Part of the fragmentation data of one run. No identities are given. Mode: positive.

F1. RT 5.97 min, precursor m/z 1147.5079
BEGIN PEAKS
83.050 = 5
103.076 = 4
111.045 = 7
155.070 = 74
156.076 = 15
173.084 = 19
217.110 = 22
219.080 = 16
560.236 = 4
1147.515 = 100
END PEAKS

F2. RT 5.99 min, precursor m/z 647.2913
BEGIN PEAKS
83.050 = 8
103.076 = 10
111.044 = 16
127.075 = 4
129.055 = 5
149.071 = 5
155.070 = 100
156.074 = 12
173.081 = 24
217.107 = 27
END PEAKS

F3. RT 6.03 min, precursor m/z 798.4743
BEGIN PEAKS
89.060 = 57
103.076 = 95
123.081 = 11
133.086 = 42
147.102 = 36
177.112 = 12
219.076 = 22
397.212 = 100
398.215 = 28
429.269 = 17
END PEAKS

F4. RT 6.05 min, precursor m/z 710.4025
BEGIN PEAKS
89.060 = 34
103.076 = 100
133.086 = 26
147.102 = 33
155.070 = 14
177.112 = 7
219.076 = 14
341.217 = 28
397.212 = 61
398.215 = 16
END PEAKS

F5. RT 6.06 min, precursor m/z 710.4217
BEGIN PEAKS
89.060 = 49
103.076 = 100
123.081 = 12
133.086 = 37
147.102 = 41
177.112 = 12
219.076 = 19
341.217 = 44
397.212 = 89
398.215 = 26
END PEAKS

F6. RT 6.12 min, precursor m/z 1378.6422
BEGIN PEAKS
83.050 = 7
111.044 = 17
155.070 = 100
156.074 = 7
173.081 = 25
217.107 = 29
219.076 = 36
261.133 = 7
433.207 = 11
649.306 = 5
END PEAKS

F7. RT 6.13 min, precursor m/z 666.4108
BEGIN PEAKS
89.060 = 47
103.076 = 100
133.086 = 37
147.101 = 34
155.070 = 89
217.107 = 29
297.190 = 84
397.212 = 80
398.215 = 25
649.305 = 31
END PEAKS

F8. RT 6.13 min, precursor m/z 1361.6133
BEGIN PEAKS
83.050 = 7
111.044 = 18
155.070 = 100
156.074 = 7
173.081 = 24
217.107 = 26
219.076 = 33
261.133 = 5
325.139 = 5
433.207 = 9
END PEAKS

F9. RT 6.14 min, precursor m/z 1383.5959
BEGIN PEAKS
111.045 = 8
155.070 = 38
156.075 = 11
157.076 = 3
173.082 = 8
217.108 = 4
218.113 = 3
219.078 = 9
701.788 = 3
1383.595 = 100
END PEAKS

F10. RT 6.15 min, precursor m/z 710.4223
BEGIN PEAKS
89.060 = 53
103.076 = 100
133.086 = 44
147.102 = 42
155.070 = 32
177.112 = 14
219.076 = 24
341.217 = 50
397.212 = 95
398.215 = 28
END PEAKS

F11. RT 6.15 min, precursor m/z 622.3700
BEGIN PEAKS
89.060 = 38
103.076 = 79
129.091 = 27
133.086 = 34
147.101 = 30
155.070 = 32
253.164 = 100
254.168 = 14
397.212 = 63
398.215 = 19
END PEAKS

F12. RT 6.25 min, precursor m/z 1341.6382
BEGIN PEAKS
83.050 = 8
111.044 = 16
129.055 = 5
155.070 = 100
156.074 = 7
173.081 = 23
217.107 = 21
261.133 = 4
389.180 = 5
433.207 = 6
END PEAKS

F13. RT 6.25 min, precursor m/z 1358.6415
BEGIN PEAKS
83.050 = 8
111.044 = 16
127.076 = 4
129.055 = 5
155.070 = 100
156.074 = 7
173.081 = 24
217.107 = 19
261.133 = 4
433.207 = 5
END PEAKS

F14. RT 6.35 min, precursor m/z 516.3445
BEGIN PEAKS
83.086 = 21
123.081 = 84
175.050 = 10
193.061 = 100
194.064 = 11
315.134 = 89
316.137 = 21
371.196 = 32
372.200 = 10
453.275 = 16
END PEAKS

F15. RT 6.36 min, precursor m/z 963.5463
BEGIN PEAKS
155.070 = 2
349.188 = 17
350.191 = 4
393.178 = 55
394.181 = 12
493.267 = 100
494.270 = 31
495.273 = 2
END PEAKS

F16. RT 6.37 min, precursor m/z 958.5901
BEGIN PEAKS
83.086 = 18
123.081 = 66
193.061 = 97
194.064 = 9
315.134 = 100
316.137 = 19
371.196 = 54
372.199 = 12
453.274 = 58
454.278 = 17
END PEAKS

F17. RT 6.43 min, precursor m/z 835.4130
BEGIN PEAKS
103.076 = 4
155.070 = 7
173.081 = 2
349.188 = 16
350.191 = 3
393.178 = 56
394.181 = 14
493.267 = 100
494.270 = 34
495.273 = 3
END PEAKS

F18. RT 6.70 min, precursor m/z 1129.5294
BEGIN PEAKS
101.060 = 21
103.076 = 13
111.044 = 17
129.091 = 19
155.070 = 85
156.075 = 9
173.081 = 21
217.107 = 32
433.210 = 9
1129.527 = 100
END PEAKS

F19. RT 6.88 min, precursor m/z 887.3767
BEGIN PEAKS
89.060 = 7
91.058 = 4
103.076 = 52
111.044 = 10
147.101 = 10
155.070 = 46
173.081 = 12
217.107 = 11
359.029 = 9
887.387 = 100
END PEAKS

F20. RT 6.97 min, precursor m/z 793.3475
BEGIN PEAKS
103.076 = 23
111.044 = 10
155.070 = 23
173.081 = 9
349.189 = 20
393.178 = 54
394.181 = 13
423.162 = 44
424.165 = 10
793.351 = 100
END PEAKS

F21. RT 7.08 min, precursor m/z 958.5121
BEGIN PEAKS
89.060 = 8
103.076 = 93
147.101 = 20
155.070 = 18
268.978 = 7
283.030 = 22
285.010 = 24
297.046 = 100
298.046 = 25
299.043 = 8
END PEAKS

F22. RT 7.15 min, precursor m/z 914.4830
BEGIN PEAKS
89.060 = 9
103.076 = 89
147.101 = 17
155.070 = 25
173.081 = 7
283.030 = 21
285.009 = 22
297.046 = 100
298.046 = 27
299.044 = 7
END PEAKS

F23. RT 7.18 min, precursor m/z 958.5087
BEGIN PEAKS
89.060 = 15
103.076 = 80
133.086 = 10
147.102 = 19
155.070 = 24
283.030 = 26
285.009 = 25
297.046 = 100
298.046 = 26
299.042 = 8
END PEAKS

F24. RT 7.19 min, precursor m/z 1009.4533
BEGIN PEAKS
103.076 = 38
111.046 = 13
155.070 = 38
173.081 = 11
349.188 = 12
393.179 = 31
609.277 = 9
639.263 = 58
640.267 = 18
1009.456 = 100
END PEAKS

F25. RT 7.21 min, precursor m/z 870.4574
BEGIN PEAKS
89.060 = 11
103.076 = 93
147.102 = 19
155.070 = 20
283.030 = 19
285.009 = 17
297.046 = 100
298.046 = 30
299.044 = 9
301.041 = 7
END PEAKS

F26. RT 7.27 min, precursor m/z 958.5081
BEGIN PEAKS
89.060 = 10
103.076 = 95
147.102 = 21
155.070 = 45
173.081 = 14
217.107 = 13
283.030 = 21
285.009 = 23
297.046 = 100
298.046 = 26
END PEAKS

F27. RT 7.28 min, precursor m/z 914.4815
BEGIN PEAKS
89.060 = 10
103.076 = 88
147.101 = 19
155.070 = 15
283.030 = 22
285.009 = 22
286.010 = 7
297.046 = 100
298.046 = 25
299.043 = 8
END PEAKS

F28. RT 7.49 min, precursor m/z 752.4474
BEGIN PEAKS
89.060 = 13
103.076 = 100
104.079 = 5
133.086 = 7
147.047 = 10
147.102 = 28
221.084 = 6
239.095 = 30
240.096 = 7
752.446 = 7
END PEAKS

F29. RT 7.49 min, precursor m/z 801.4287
BEGIN PEAKS
103.076 = 18
111.044 = 2
133.086 = 2
147.047 = 2
147.102 = 4
155.070 = 4
173.081 = 1
217.107 = 2
219.076 = 1
801.427 = 100
END PEAKS

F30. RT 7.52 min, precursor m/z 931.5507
BEGIN PEAKS
89.060 = 6
103.076 = 23
147.103 = 5
155.070 = 15
173.081 = 5
639.410 = 7
787.471 = 43
788.474 = 23
831.461 = 10
931.550 = 100
END PEAKS

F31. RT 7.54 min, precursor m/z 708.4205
BEGIN PEAKS
89.060 = 11
103.076 = 100
104.079 = 5
133.086 = 6
147.047 = 10
147.102 = 24
221.084 = 6
239.095 = 28
240.096 = 6
708.422 = 6
END PEAKS

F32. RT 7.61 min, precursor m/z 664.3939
BEGIN PEAKS
89.060 = 8
103.076 = 100
104.079 = 5
147.047 = 13
147.102 = 25
207.087 = 6
239.095 = 25
240.096 = 6
251.113 = 5
664.394 = 7
END PEAKS

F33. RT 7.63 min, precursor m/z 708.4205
BEGIN PEAKS
89.060 = 11
103.076 = 100
104.079 = 6
133.086 = 6
147.047 = 13
147.101 = 27
207.087 = 6
239.095 = 26
240.095 = 6
708.421 = 8
END PEAKS

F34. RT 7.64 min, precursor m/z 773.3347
BEGIN PEAKS
89.060 = 6
103.076 = 28
133.086 = 3
147.047 = 3
147.102 = 6
155.070 = 7
301.059 = 4
302.066 = 4
303.057 = 6
773.340 = 100
END PEAKS

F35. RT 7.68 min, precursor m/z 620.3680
BEGIN PEAKS
89.060 = 6
103.076 = 100
104.079 = 5
147.047 = 11
147.102 = 28
181.071 = 5
207.087 = 11
239.095 = 23
251.113 = 10
620.367 = 7
END PEAKS

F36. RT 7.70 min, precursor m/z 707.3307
BEGIN PEAKS
89.060 = 16
103.076 = 70
133.086 = 9
147.102 = 16
239.095 = 21
281.050 = 6
283.029 = 7
299.062 = 100
300.062 = 29
301.060 = 10
END PEAKS

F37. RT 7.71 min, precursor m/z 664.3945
BEGIN PEAKS
89.060 = 10
103.076 = 100
147.047 = 13
147.102 = 24
207.087 = 6
239.095 = 26
240.096 = 6
251.113 = 6
299.062 = 7
664.394 = 7
END PEAKS

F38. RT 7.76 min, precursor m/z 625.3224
BEGIN PEAKS
89.060 = 5
91.058 = 3
95.016 = 3
103.076 = 25
133.086 = 3
147.047 = 4
147.101 = 5
285.010 = 2
359.029 = 3
625.322 = 100
END PEAKS

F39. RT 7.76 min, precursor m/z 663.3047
BEGIN PEAKS
89.060 = 14
103.076 = 70
133.086 = 8
147.047 = 7
147.101 = 17
239.095 = 23
281.050 = 7
299.061 = 100
300.062 = 29
301.059 = 10
END PEAKS

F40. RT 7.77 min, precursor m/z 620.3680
BEGIN PEAKS
89.060 = 8
103.076 = 100
147.047 = 11
147.102 = 27
181.071 = 6
207.087 = 9
239.095 = 24
251.113 = 9
299.062 = 7
620.368 = 7
END PEAKS

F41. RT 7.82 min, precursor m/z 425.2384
BEGIN PEAKS
89.060 = 4
103.076 = 100
104.079 = 6
147.102 = 13
163.061 = 8
167.056 = 8
181.071 = 26
207.087 = 14
225.043 = 4
397.226 = 5
END PEAKS

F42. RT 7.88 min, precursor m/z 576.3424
BEGIN PEAKS
89.060 = 22
103.076 = 100
133.086 = 13
147.101 = 24
207.087 = 11
239.095 = 34
299.061 = 41
300.062 = 38
301.059 = 27
309.278 = 18
END PEAKS

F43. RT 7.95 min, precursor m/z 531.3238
BEGIN PEAKS
89.060 = 3
103.076 = 12
123.081 = 100
124.084 = 9
297.123 = 24
298.126 = 5
299.061 = 6
309.278 = 3
419.196 = 9
420.199 = 3
END PEAKS

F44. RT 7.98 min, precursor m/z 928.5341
BEGIN PEAKS
89.060 = 4
103.076 = 100
104.079 = 5
147.047 = 4
147.101 = 27
155.070 = 3
181.071 = 7
207.087 = 10
225.043 = 7
251.113 = 7
END PEAKS

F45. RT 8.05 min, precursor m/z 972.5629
BEGIN PEAKS
89.060 = 7
95.016 = 5
103.076 = 100
104.079 = 5
147.047 = 6
147.102 = 22
155.070 = 8
225.043 = 11
311.098 = 7
553.304 = 5
END PEAKS

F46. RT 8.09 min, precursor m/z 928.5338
BEGIN PEAKS
89.060 = 5
95.016 = 4
103.076 = 100
104.079 = 5
147.047 = 6
147.102 = 22
181.071 = 4
207.090 = 4
225.043 = 11
311.098 = 5
END PEAKS

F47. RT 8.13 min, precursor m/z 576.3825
BEGIN PEAKS
89.060 = 12
103.076 = 33
123.081 = 100
147.102 = 9
297.123 = 41
298.126 = 7
309.279 = 8
419.196 = 30
420.200 = 8
475.259 = 13
END PEAKS

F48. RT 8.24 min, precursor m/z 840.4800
BEGIN PEAKS
89.060 = 12
91.058 = 5
95.016 = 5
103.076 = 100
133.086 = 6
147.047 = 5
147.101 = 23
155.070 = 4
225.043 = 9
311.098 = 6
END PEAKS

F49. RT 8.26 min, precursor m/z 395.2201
BEGIN PEAKS
116.973 = 35
158.995 = 31
173.011 = 64
174.990 = 80
177.008 = 49
189.006 = 91
331.178 = 100
333.173 = 36
349.188 = 90
367.199 = 31
END PEAKS

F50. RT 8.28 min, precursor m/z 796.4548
BEGIN PEAKS
89.060 = 12
95.016 = 4
103.076 = 100
104.079 = 5
133.086 = 6
147.047 = 5
147.101 = 25
181.071 = 4
207.087 = 6
225.043 = 6
END PEAKS

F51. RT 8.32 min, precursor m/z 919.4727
BEGIN PEAKS
87.044 = 3
89.060 = 10
95.016 = 4
103.076 = 71
104.079 = 4
133.086 = 5
147.047 = 6
147.101 = 16
225.042 = 3
919.472 = 100
END PEAKS

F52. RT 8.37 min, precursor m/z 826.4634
BEGIN PEAKS
89.060 = 11
91.058 = 5
103.076 = 100
133.086 = 6
147.047 = 10
147.101 = 26
225.043 = 31
226.043 = 6
227.022 = 5
237.079 = 5
END PEAKS

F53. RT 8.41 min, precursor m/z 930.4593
BEGIN PEAKS
89.060 = 16
91.058 = 49
103.076 = 89
147.102 = 22
285.010 = 55
286.010 = 13
355.070 = 100
356.070 = 37
357.068 = 12
373.081 = 15
END PEAKS

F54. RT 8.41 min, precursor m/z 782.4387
BEGIN PEAKS
89.060 = 11
91.058 = 6
95.016 = 5
103.076 = 100
104.079 = 6
133.086 = 6
147.047 = 10
147.102 = 24
225.043 = 26
237.079 = 5
END PEAKS

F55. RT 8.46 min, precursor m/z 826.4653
BEGIN PEAKS
89.060 = 11
91.058 = 7
103.076 = 100
133.086 = 6
147.047 = 11
147.101 = 26
225.043 = 30
226.043 = 6
227.022 = 5
237.079 = 5
END PEAKS

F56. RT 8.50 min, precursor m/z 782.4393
BEGIN PEAKS
89.060 = 9
91.058 = 5
103.076 = 100
104.079 = 5
147.047 = 11
147.102 = 25
225.043 = 32
226.043 = 6
227.022 = 5
237.079 = 7
END PEAKS

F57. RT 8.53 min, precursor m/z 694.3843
BEGIN PEAKS
89.060 = 8
91.058 = 4
103.076 = 100
104.079 = 5
147.047 = 10
147.101 = 27
225.043 = 24
237.079 = 10
255.090 = 5
694.385 = 4
END PEAKS

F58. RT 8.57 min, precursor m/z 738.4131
BEGIN PEAKS
89.060 = 7
103.076 = 100
104.079 = 5
147.047 = 12
147.102 = 26
191.073 = 5
225.043 = 22
226.043 = 4
237.079 = 8
738.412 = 6
END PEAKS

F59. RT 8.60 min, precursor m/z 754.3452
BEGIN PEAKS
89.060 = 10
91.058 = 41
103.076 = 54
147.102 = 14
285.009 = 46
286.010 = 12
355.070 = 100
356.070 = 38
357.068 = 13
373.080 = 15
END PEAKS

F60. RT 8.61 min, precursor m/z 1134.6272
BEGIN PEAKS
89.060 = 4
103.076 = 100
104.080 = 4
147.047 = 7
147.102 = 25
181.071 = 6
207.087 = 6
225.043 = 5
237.079 = 6
299.061 = 11
END PEAKS

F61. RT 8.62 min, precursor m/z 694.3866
BEGIN PEAKS
89.060 = 5
103.076 = 100
147.047 = 10
147.102 = 26
191.073 = 5
225.043 = 25
226.043 = 5
237.079 = 11
255.090 = 5
694.386 = 5
END PEAKS

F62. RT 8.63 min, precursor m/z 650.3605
BEGIN PEAKS
103.076 = 100
104.079 = 5
147.102 = 25
181.071 = 5
207.087 = 7
225.043 = 21
237.079 = 14
251.113 = 5
255.090 = 6
281.105 = 5
END PEAKS

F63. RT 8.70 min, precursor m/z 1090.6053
BEGIN PEAKS
89.060 = 4
103.076 = 100
104.080 = 5
147.047 = 6
147.102 = 24
181.071 = 5
207.087 = 5
225.043 = 4
237.079 = 6
299.061 = 11
END PEAKS

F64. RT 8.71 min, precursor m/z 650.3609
BEGIN PEAKS
89.060 = 8
91.058 = 9
103.076 = 100
104.079 = 5
147.102 = 25
207.087 = 7
225.043 = 21
237.079 = 12
255.090 = 5
309.278 = 5
END PEAKS

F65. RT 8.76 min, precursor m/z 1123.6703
BEGIN PEAKS
89.060 = 6
103.076 = 40
147.049 = 4
147.104 = 10
348.181 = 7
771.489 = 9
772.492 = 6
945.531 = 9
946.535 = 5
1123.665 = 100
END PEAKS

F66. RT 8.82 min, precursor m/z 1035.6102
BEGIN PEAKS
89.060 = 6
103.076 = 47
147.049 = 4
147.102 = 10
348.181 = 6
683.434 = 9
684.440 = 5
857.477 = 9
858.480 = 4
1035.612 = 100
END PEAKS

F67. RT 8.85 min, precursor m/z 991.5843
BEGIN PEAKS
89.060 = 7
95.016 = 6
103.076 = 63
147.047 = 5
147.102 = 12
348.180 = 7
639.409 = 9
813.448 = 8
814.452 = 5
991.586 = 100
END PEAKS

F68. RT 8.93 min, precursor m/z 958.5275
BEGIN PEAKS
89.060 = 6
95.016 = 4
103.076 = 100
104.080 = 5
147.047 = 6
147.102 = 21
181.071 = 4
225.043 = 5
237.079 = 4
299.062 = 12
END PEAKS

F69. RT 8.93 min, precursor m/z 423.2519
BEGIN PEAKS
103.076 = 30
173.011 = 46
174.992 = 61
177.008 = 41
189.006 = 82
203.021 = 32
341.198 = 33
359.209 = 100
361.205 = 31
377.220 = 64
END PEAKS

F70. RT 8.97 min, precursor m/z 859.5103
BEGIN PEAKS
89.060 = 12
95.016 = 9
103.076 = 100
133.086 = 7
147.047 = 9
147.102 = 21
348.180 = 7
507.328 = 6
681.371 = 7
859.507 = 100
END PEAKS

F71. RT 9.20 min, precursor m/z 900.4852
BEGIN PEAKS
89.060 = 11
103.076 = 100
104.079 = 5
133.086 = 6
147.047 = 8
147.102 = 24
149.045 = 5
167.055 = 14
225.043 = 6
299.062 = 17
END PEAKS

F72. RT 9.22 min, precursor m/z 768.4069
BEGIN PEAKS
89.060 = 5
103.076 = 100
104.079 = 5
147.047 = 9
147.102 = 26
167.055 = 13
225.043 = 5
237.079 = 7
299.062 = 13
311.098 = 5
END PEAKS

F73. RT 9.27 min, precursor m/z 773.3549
BEGIN PEAKS
89.060 = 7
91.058 = 3
95.016 = 4
103.076 = 52
104.079 = 3
133.086 = 3
147.047 = 6
147.102 = 12
225.043 = 3
773.361 = 100
END PEAKS

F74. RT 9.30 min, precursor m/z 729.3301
BEGIN PEAKS
89.060 = 4
95.016 = 3
103.076 = 31
133.086 = 3
147.047 = 3
147.102 = 6
225.043 = 2
299.062 = 1
309.279 = 2
729.334 = 100
END PEAKS

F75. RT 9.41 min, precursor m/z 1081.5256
BEGIN PEAKS
89.060 = 12
95.016 = 7
103.076 = 100
104.079 = 5
133.086 = 7
147.047 = 7
147.102 = 22
255.232 = 9
309.279 = 6
1081.526 = 50
END PEAKS

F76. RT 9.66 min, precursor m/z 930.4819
BEGIN PEAKS
89.060 = 9
91.058 = 6
103.076 = 100
104.080 = 5
133.086 = 5
147.047 = 10
147.102 = 24
167.055 = 7
239.095 = 15
299.061 = 11
END PEAKS

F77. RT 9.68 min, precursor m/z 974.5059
BEGIN PEAKS
89.060 = 11
91.058 = 6
103.076 = 100
104.080 = 5
133.086 = 6
147.047 = 9
147.102 = 25
167.055 = 8
239.095 = 16
299.061 = 10
END PEAKS

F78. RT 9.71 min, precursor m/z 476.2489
BEGIN PEAKS
98.985 = 53
111.046 = 10
155.070 = 100
173.083 = 28
200.237 = 63
201.244 = 9
217.107 = 22
389.189 = 14
433.207 = 75
434.210 = 21
END PEAKS

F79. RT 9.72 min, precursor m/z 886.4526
BEGIN PEAKS
89.060 = 7
91.058 = 5
103.076 = 100
104.079 = 5
147.047 = 10
147.102 = 23
167.055 = 6
237.079 = 4
239.095 = 14
299.061 = 10
END PEAKS

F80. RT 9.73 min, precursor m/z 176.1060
BEGIN PEAKS
82.053 = 39
93.045 = 9
94.053 = 17
95.061 = 25
108.069 = 11
134.071 = 58
135.079 = 100
136.086 = 13
161.082 = 9
176.106 = 66
END PEAKS

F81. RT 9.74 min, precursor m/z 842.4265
BEGIN PEAKS
89.060 = 7
91.058 = 6
103.076 = 100
147.047 = 10
147.102 = 24
167.055 = 6
225.043 = 5
237.079 = 5
239.095 = 12
299.061 = 10
END PEAKS

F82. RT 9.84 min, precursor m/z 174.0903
BEGIN PEAKS
82.053 = 32
92.037 = 47
93.045 = 18
94.053 = 18
95.061 = 18
128.143 = 28
133.064 = 41
134.071 = 74
135.079 = 100
174.090 = 84
END PEAKS

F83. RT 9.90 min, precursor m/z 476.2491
BEGIN PEAKS
111.046 = 11
155.070 = 100
156.076 = 11
173.083 = 21
200.237 = 98
201.240 = 22
217.107 = 19
389.187 = 15
433.206 = 91
434.210 = 16
END PEAKS

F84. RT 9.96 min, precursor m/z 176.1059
BEGIN PEAKS
82.053 = 37
93.045 = 10
94.053 = 14
95.061 = 29
134.071 = 55
135.067 = 14
135.079 = 100
136.087 = 20
161.082 = 11
176.106 = 65
END PEAKS

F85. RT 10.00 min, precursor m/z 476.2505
BEGIN PEAKS
111.046 = 9
155.070 = 87
156.076 = 7
173.081 = 19
200.237 = 100
201.241 = 23
217.107 = 17
389.188 = 12
433.207 = 75
434.212 = 23
END PEAKS

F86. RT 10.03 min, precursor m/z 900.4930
BEGIN PEAKS
89.060 = 12
91.058 = 5
95.016 = 9
103.076 = 100
104.079 = 5
133.086 = 7
147.047 = 10
147.102 = 18
225.043 = 7
299.062 = 5
END PEAKS

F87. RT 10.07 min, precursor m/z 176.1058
BEGIN PEAKS
82.053 = 31
93.045 = 10
94.053 = 17
95.061 = 23
108.069 = 9
134.071 = 59
135.079 = 100
136.086 = 14
161.082 = 9
176.106 = 58
END PEAKS

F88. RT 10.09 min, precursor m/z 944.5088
BEGIN PEAKS
87.045 = 5
89.060 = 12
91.058 = 5
95.016 = 7
103.076 = 100
104.080 = 6
133.088 = 7
147.047 = 7
147.102 = 21
225.043 = 6
END PEAKS

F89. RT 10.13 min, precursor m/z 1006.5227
BEGIN PEAKS
87.045 = 5
89.060 = 10
95.016 = 7
103.076 = 100
104.079 = 5
133.086 = 5
147.049 = 8
147.101 = 18
225.043 = 5
299.062 = 3
END PEAKS

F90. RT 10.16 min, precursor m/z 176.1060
BEGIN PEAKS
82.053 = 39
93.045 = 9
94.053 = 16
95.061 = 27
108.069 = 10
134.071 = 56
135.079 = 100
136.086 = 17
161.082 = 10
176.106 = 68
END PEAKS

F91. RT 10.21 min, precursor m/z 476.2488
BEGIN PEAKS
111.046 = 7
155.070 = 68
156.076 = 8
173.081 = 18
200.237 = 100
201.241 = 23
217.111 = 14
389.180 = 12
433.207 = 57
434.208 = 18
END PEAKS

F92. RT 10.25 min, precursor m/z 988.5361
BEGIN PEAKS
89.060 = 12
91.058 = 5
95.016 = 8
103.076 = 100
104.079 = 6
133.086 = 6
147.047 = 7
147.102 = 19
225.043 = 6
299.067 = 4
END PEAKS

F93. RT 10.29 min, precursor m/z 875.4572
BEGIN PEAKS
89.060 = 13
91.058 = 5
95.016 = 9
103.076 = 100
104.079 = 5
133.088 = 6
147.047 = 9
147.102 = 20
225.043 = 5
299.062 = 5
END PEAKS

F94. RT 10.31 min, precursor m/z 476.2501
BEGIN PEAKS
111.046 = 9
155.070 = 77
156.076 = 9
173.083 = 16
200.237 = 100
201.241 = 15
217.110 = 18
389.189 = 10
433.207 = 71
434.210 = 17
END PEAKS

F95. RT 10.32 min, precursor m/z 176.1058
BEGIN PEAKS
82.053 = 37
93.045 = 10
94.053 = 16
95.061 = 26
134.071 = 54
135.067 = 14
135.079 = 100
136.086 = 17
161.082 = 10
176.106 = 60
END PEAKS

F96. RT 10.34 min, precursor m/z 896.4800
BEGIN PEAKS
87.045 = 5
89.060 = 13
91.058 = 5
95.016 = 7
103.076 = 100
104.079 = 6
133.086 = 8
147.047 = 8
147.102 = 19
225.043 = 6
END PEAKS

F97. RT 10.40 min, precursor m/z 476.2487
BEGIN PEAKS
111.046 = 9
155.070 = 88
156.076 = 9
173.083 = 22
200.237 = 100
201.243 = 16
217.107 = 17
389.181 = 12
433.206 = 66
434.209 = 15
END PEAKS

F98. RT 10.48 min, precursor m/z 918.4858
BEGIN PEAKS
87.045 = 4
89.060 = 11
91.058 = 4
95.016 = 10
103.076 = 100
104.080 = 4
133.086 = 6
147.047 = 8
147.102 = 18
225.046 = 5
END PEAKS

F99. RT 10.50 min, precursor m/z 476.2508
BEGIN PEAKS
85.077 = 4
155.070 = 93
156.076 = 8
173.081 = 22
200.237 = 100
201.244 = 23
217.107 = 17
389.187 = 11
433.207 = 88
434.209 = 21
END PEAKS

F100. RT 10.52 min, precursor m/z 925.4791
BEGIN PEAKS
89.060 = 12
91.058 = 5
95.016 = 7
103.076 = 100
104.080 = 4
133.088 = 5
147.047 = 7
147.101 = 19
225.043 = 7
299.062 = 6
END PEAKS

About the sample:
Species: Homo sapiens
MS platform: Q Exactive
Study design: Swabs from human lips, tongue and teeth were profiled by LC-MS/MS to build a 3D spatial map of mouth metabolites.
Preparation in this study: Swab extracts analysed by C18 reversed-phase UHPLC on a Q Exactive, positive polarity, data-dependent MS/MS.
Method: C18 RP-UHPLC, Q Exactive, positive mode
Material: mouth swab
Dataset: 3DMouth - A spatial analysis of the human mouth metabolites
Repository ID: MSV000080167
